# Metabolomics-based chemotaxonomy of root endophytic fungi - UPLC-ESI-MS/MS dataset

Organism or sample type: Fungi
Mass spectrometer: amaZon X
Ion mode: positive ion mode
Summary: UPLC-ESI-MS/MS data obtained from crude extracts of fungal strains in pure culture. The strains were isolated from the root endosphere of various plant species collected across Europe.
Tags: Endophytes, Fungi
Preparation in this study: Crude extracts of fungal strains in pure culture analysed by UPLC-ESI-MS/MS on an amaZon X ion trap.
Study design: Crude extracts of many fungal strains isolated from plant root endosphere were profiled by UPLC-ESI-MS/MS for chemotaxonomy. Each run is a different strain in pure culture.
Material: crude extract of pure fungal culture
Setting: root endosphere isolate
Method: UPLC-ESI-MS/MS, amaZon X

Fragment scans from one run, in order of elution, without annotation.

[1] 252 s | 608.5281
m/z,int
177.084,9
236.904,12
283.084,9
373.004,14
493.835,10
496.990,13
540.303,8
547.148,13
574.233,10
579.128,15
589.128,19
590.265,19
591.216,100
592.179,19

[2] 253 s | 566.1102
m/z,int
350.919,29
419.024,19
467.049,22
492.898,26
493.243,30
497.865,21
511.397,43
536.928,31
547.089,83
547.494,25
547.902,31
548.192,100
548.956,21
558.459,23

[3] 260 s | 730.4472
m/z,int
226.046,24
243.979,100
244.982,32
386.965,41
484.137,27
488.153,42
679.459,36
682.256,35
683.218,30
684.897,40
710.063,62
710.591,33
711.367,45
712.001,93

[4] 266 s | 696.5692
m/z,int
334.849,76
356.851,55
398.008,50
479.784,31
505.311,35
518.058,34
530.147,33
575.149,31
603.053,50
630.023,36
633.860,43
677.166,47
678.018,38
679.314,100

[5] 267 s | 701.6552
m/z,int
249.052,18
362.052,44
379.956,16
457.148,47
475.167,31
476.027,19
570.264,22
588.234,76
588.422,17
620.897,18
681.266,28
682.078,19
683.412,100
684.404,32

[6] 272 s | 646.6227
m/z,int
331.903,37
332.959,18
333.952,30
334.907,9
349.869,14
350.864,7
527.123,8
543.082,14
545.072,100
546.091,31
627.068,7
627.934,7
628.168,13
629.184,29

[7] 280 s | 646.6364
m/z,int
322.085,40
354.212,55
406.022,41
459.027,48
484.120,55
584.080,56
609.213,46
610.109,60
611.210,51
616.972,42
626.180,51
627.975,100
629.177,57
629.629,48

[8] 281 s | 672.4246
m/z,int
386.959,50
459.709,54
489.093,64
564.018,46
573.048,57
586.121,45
599.085,48
625.123,64
626.945,77
644.960,54
652.211,97
653.154,100
654.018,76
654.308,92

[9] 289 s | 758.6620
m/z,int
588.229,100
589.111,62
622.991,39
624.851,74
641.329,45
662.102,65
667.147,63
667.806,40
668.991,44
686.209,46
692.720,39
721.104,71
741.152,73
755.803,39

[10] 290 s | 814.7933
m/z,int
457.136,51
475.225,47
555.709,71
588.456,81
661.444,50
723.397,48
750.011,55
767.891,78
769.066,64
774.147,85
777.141,48
778.274,61
794.362,75
795.308,100

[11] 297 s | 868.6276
m/z,int
378.143,6
414.143,24
415.132,5
576.333,5
594.086,3
720.342,3
722.397,100
723.453,26
724.431,11
768.178,3
848.085,3
850.421,4
850.645,4
851.323,5

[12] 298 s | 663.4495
m/z,int
304.807,13
420.963,11
474.116,11
483.022,10
495.130,48
496.080,22
551.230,99
552.205,34
597.647,16
607.316,100
607.473,14
608.340,11
621.584,13
645.276,19

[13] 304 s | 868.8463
m/z,int
414.142,29
598.979,22
705.366,19
722.407,83
723.276,24
723.490,17
772.772,16
782.350,16
805.743,18
833.512,20
849.204,18
850.553,100
851.054,29
851.636,38

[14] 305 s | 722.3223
m/z,int
351.085,35
439.178,41
446.886,34
511.182,43
529.742,84
577.288,36
604.067,34
640.368,40
661.996,49
677.178,32
701.963,55
703.322,38
704.190,100
704.499,54

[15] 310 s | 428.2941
m/z,int
239.033,22
260.121,100
263.084,26
265.010,28
315.084,37
327.095,47
380.928,21
391.885,38
408.024,77
409.007,92
410.054,81
410.866,25
413.023,34
414.058,22

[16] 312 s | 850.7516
m/z,int
398.054,11
428.527,10
560.316,12
617.835,10
704.369,35
705.542,13
706.388,100
706.609,28
728.022,11
753.024,10
786.711,10
804.136,11
812.169,13
816.397,10

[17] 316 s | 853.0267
m/z,int
380.236,3
398.228,25
399.188,6
560.319,3
706.460,100
707.421,42
708.388,8

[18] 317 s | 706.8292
m/z,int
366.081,4
380.093,6
380.252,2
381.163,4
398.166,56
399.172,15
560.297,100
561.290,44
562.333,7

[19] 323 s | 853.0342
m/z,int
398.190,25
399.199,6
560.323,4
706.446,100
707.416,47
708.478,10

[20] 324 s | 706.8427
m/z,int
366.087,5
380.161,10
387.813,5
398.185,67
399.170,19
411.084,3
462.084,3
559.366,4
560.270,100
561.295,36
562.236,13
646.117,10
668.122,3
669.113,5

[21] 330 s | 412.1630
m/z,int
137.115,27
149.039,32
267.015,32
278.981,70
283.053,37
292.928,31
352.993,44
368.117,27
394.001,44
394.166,25
395.096,100
396.085,57
397.182,26
410.124,33

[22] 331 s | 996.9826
m/z,int
706.512,6
707.525,4
764.497,4
765.522,5
834.576,9
835.574,3
850.567,14
851.584,8
852.551,100
853.577,52
854.529,12
976.580,4
978.560,10
994.622,4

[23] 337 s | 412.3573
m/z,int
168.995,10
173.005,19
206.132,27
234.070,10
267.012,34
340.052,17
382.190,17
392.134,9
394.059,17
395.070,14
396.021,22
397.142,100
398.137,11
410.107,58

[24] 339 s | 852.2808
m/z,int
398.125,18
399.194,4
523.178,4
560.337,5
623.998,5
688.485,10
706.415,100
707.418,46
708.394,8
804.496,4
833.314,10
834.298,6
834.465,5
850.627,4

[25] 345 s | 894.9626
m/z,int
380.233,15
398.205,20
588.313,10
614.136,10
706.431,14
707.429,10
734.457,92
735.495,35
736.467,8
748.453,100
749.496,45
750.425,15
834.513,72
835.560,24

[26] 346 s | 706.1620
m/z,int
288.912,11
333.916,41
379.897,12
425.903,11
450.921,14
468.931,42
580.034,55
581.027,32
596.150,10
614.145,21
615.189,12
659.607,19
660.123,100
668.090,10

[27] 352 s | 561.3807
m/z,int
157.064,9
163.012,10
171.092,12
185.035,19
199.052,70
200.020,11
208.999,7
217.052,9
227.054,35
245.067,96
245.986,17
263.038,68
280.984,100
281.944,8

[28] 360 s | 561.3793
m/z,int
157.032,11
171.059,11
184.986,20
199.046,96
200.016,9
209.007,10
217.085,12
227.009,25
245.019,100
246.072,10
263.022,78
264.124,8
280.059,13
280.960,93

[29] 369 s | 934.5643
m/z,int
313.919,6
315.877,28
316.869,4
331.909,30
332.924,5
510.010,5
592.163,9
607.993,8
609.063,8
610.109,100
611.075,11
629.654,4
656.138,12
888.321,4

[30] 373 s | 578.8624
m/z,int
300.940,100
393.022,33
432.959,38
435.273,49
443.962,45
465.091,37
475.210,33
499.185,55
507.178,33
536.429,62
549.991,39
559.173,80
559.680,37
561.207,95
